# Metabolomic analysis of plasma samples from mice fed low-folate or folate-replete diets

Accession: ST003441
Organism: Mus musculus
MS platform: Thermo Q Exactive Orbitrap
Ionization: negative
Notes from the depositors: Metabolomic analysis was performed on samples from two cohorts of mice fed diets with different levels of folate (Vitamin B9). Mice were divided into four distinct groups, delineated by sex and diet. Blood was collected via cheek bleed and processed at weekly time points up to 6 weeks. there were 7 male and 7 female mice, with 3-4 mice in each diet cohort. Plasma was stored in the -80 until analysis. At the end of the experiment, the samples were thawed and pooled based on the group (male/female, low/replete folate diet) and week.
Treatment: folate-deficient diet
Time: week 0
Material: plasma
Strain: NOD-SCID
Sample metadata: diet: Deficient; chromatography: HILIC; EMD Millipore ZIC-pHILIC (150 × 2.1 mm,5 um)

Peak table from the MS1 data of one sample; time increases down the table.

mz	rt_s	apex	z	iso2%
901.370	92	7.9e4	-	-
507.369	92	7.8e4	-	-
95.283	92	5.9e4	-	-
106.041	92	5.4e4	-	-
883.540	93	5.3e5	1	-
534.303	93	4.5e5	1	-
98.398	93	2.4e5	-	-
668.285	93	1.2e5	-	-
98.510	93	1.2e5	-	-
855.510	93	1.1e5	-	-
221.801	93	1.1e5	-	-
506.272	93	9.8e4	-	-
911.568	93	9.3e4	-	-
498.285	93	7.7e4	-	-
461.250	93	5.3e4	-	-
745.508	93	4.8e4	-	-
626.274	94	5.1e5	1	-
434.310	94	4.2e5	1	-
473.284	94	2.9e5	1	-
456.275	94	2.6e5	1	-
738.511	94	2.4e5	-	-
125.900	94	2.2e5	-	-
909.556	94	2.2e5	-	-
871.542	94	1.5e5	1	-
640.482	94	1.2e5	-	-
889.575	94	1.1e5	-	-
72.703	94	1.0e5	-	-
653.304	94	8.9e4	-	-
406.279	94	8.8e4	-	-
162.983	94	8.3e4	-	-
929.364	94	6.0e4	-	-
81.046	94	5.4e4	-	-
762.514	95	5.2e5	-	-
282.280	95	4.7e5	-	-
328.286	95	3.6e5	-	-
892.576	95	2.9e5	1	-
429.375	95	2.3e5	-	-
764.528	95	2.1e5	-	-
365.343	95	1.8e5	-	-
337.312	95	1.4e5	-	-
746.518	95	1.4e5	-	-
94.068	95	1.3e5	-	-
422.231	95	9.7e4	-	-
592.497	95	7.8e4	-	-
507.275	95	7.7e4	-	-
837.556	95	6.9e4	-	-
91.178	95	6.2e4	-	-
165.041	96	2.5e5	-	-
817.549	96	2.0e5	-	-
740.526	96	1.5e5	-	-
697.296	96	1.3e5	-	-
284.296	96	1.2e5	-	-
719.469	96	8.8e4	-	-
466.354	97	3.7e5	1	-
832.576	97	3.1e5	-	-
90.952	97	1.5e5	-	-
722.490	97	1.3e5	-	-
494.349	97	1.2e5	-	-
96.286	97	9.7e4	-	-
93.732	97	7.4e4	-	-
421.227	98	4.6e5	-	-
132.868	98	4.2e5	-	-
888.571	98	4.1e5	-	-
91.065	98	2.8e5	-	-
742.542	98	2.6e5	-	-
349.276	98	2.5e5	-	-
764.569	98	2.4e5	-	-
356.269	98	2.3e5	-	-
763.517	98	2.2e5	-	-
93.621	98	1.9e5	-	-
339.328	98	1.6e5	-	-
498.381	100	5.1e5	1	-
816.544	100	4.9e5	-	-
671.467	100	4.8e5	1	-
388.156	100	4.4e5	-	-
699.499	100	4.1e5	-	-
766.544	100	3.1e5	-	-
279.164	100	2.6e5	-	-
94.068	100	2.4e5	-	-
592.471	100	2.4e5	-	-
357.281	100	1.8e5	-	-
794.560	100	1.7e5	-	-
512.396	100	1.7e5	-	-
697.484	101	5.1e5	1	-
265.218	101	4.0e5	-	-
309.174	101	3.7e5	-	-
336.328	101	3.6e5	-	-
622.483	101	3.4e5	-	-
496.365	101	3.3e5	-	-
514.376	101	3.3e5	-	-
281.123	101	2.7e5	-	-
510.380	101	2.1e5	-	-
784.589	101	1.9e5	-	-
355.265	102	5.0e5	-	-
447.135	102	4.5e5	-	-
636.499	102	4.3e5	-	-
756.560	102	3.5e5	1	-
438.323	102	2.8e5	-	-
454.354	102	2.4e5	-	-
620.504	102	2.0e5	-	-
606.486	102	1.9e5	-	-
91.064	102	1.3e5	-	-
317.213	103	5.6e5	-	-
763.566	103	4.4e5	-	-
412.271	103	4.0e5	-	-
512.360	103	3.9e5	-	-
465.370	103	3.9e5	-	-
308.296	103	2.9e5	-	-
472.329	103	2.7e5	-	-
70.314	103	2.6e5	-	-
410.255	103	2.6e5	-	-
608.466	103	2.5e5	-	-
205.160	103	2.3e5	-	-
391.201	103	2.2e5	-	-
481.366	103	2.2e5	-	-
382.260	103	2.1e5	-	-
247.171	104	5.1e5	-	-
315.233	104	4.7e5	-	-
324.255	104	4.6e5	-	-
410.223	104	4.5e5	-	-
522.358	104	4.2e5	-	-
390.241	104	3.5e5	-	-
196.985	104	3.2e5	-	-
725.516	104	2.8e5	1	-
714.511	104	2.6e5	-	-
638.478	104	2.6e5	-	-
377.198	104	2.3e5	-	-
352.213	104	2.2e5	-	-
94.068	104	2.1e5	-	-
94.180	104	1.5e5	-	-
348.232	105	5.3e5	-	-
251.096	105	3.7e5	-	-
330.139	105	3.5e5	-	-
265.157	105	3.4e5	-	-
341.234	105	3.2e5	-	-
338.271	105	3.1e5	-	-
293.249	105	3.0e5	-	-
480.334	105	3.0e5	-	-
366.230	105	2.7e5	-	-
428.303	105	2.6e5	-	-
283.228	107	4.2e5	-	-
239.060	107	4.0e5	-	-
501.364	107	3.7e5	-	-
223.799	107	3.0e5	-	-
223.029	107	2.9e5	-	-
168.140	107	1.7e5	-	-
221.155	108	5.5e5	-	-
438.272	108	5.5e5	-	-
298.276	108	4.9e5	-	-
211.171	108	4.5e5	-	-
454.318	108	4.2e5	-	-
461.268	108	4.1e5	-	-
235.134	108	4.1e5	-	-
320.187	108	3.6e5	-	-
235.171	108	3.6e5	-	-
481.314	108	3.5e5	-	-
227.166	108	3.5e5	-	-
125.900	108	3.3e5	-	-
428.266	108	3.2e5	-	-
353.209	108	3.1e5	-	-
516.355	108	2.9e5	-	-
514.339	108	2.9e5	-	-
349.215	108	2.9e5	-	-
322.239	108	2.7e5	-	-
368.209	108	2.4e5	-	-
451.355	108	2.4e5	-	-
321.244	108	2.0e5	-	-
263.165	108	1.9e5	-	-
624.462	108	1.8e5	-	-
525.282	109	5.2e5	-	-
195.139	109	4.7e5	-	-
266.213	109	4.5e5	-	-
235.665	109	3.9e5	-	-
296.224	109	3.6e5	-	-
373.235	109	3.5e5	-	-
470.313	109	3.5e5	-	-
496.329	109	3.0e5	-	-
352.250	109	2.7e5	-	-
229.054	109	2.7e5	-	-
482.313	109	2.7e5	-	-
414.287	109	2.6e5	-	-
134.865	109	2.6e5	-	-
265.181	109	2.3e5	-	-
469.366	109	2.3e5	-	-
226.218	109	2.0e5	-	-
270.244	110	5.1e5	-	-
370.261	110	5.0e5	-	-
309.208	110	4.8e5	-	-
310.203	110	4.8e5	-	-
354.266	110	4.2e5	-	-
193.091	110	4.1e5	-	-
294.172	110	3.8e5	-	-
619.292	110	3.7e5	-	-
290.213	110	3.4e5	-	-
215.166	110	3.2e5	-	-
307.192	110	3.2e5	-	-
566.327	110	3.2e5	-	-
492.310	110	2.6e5	-	-
386.219	110	1.9e5	-	-
498.307	110	1.8e5	-	-
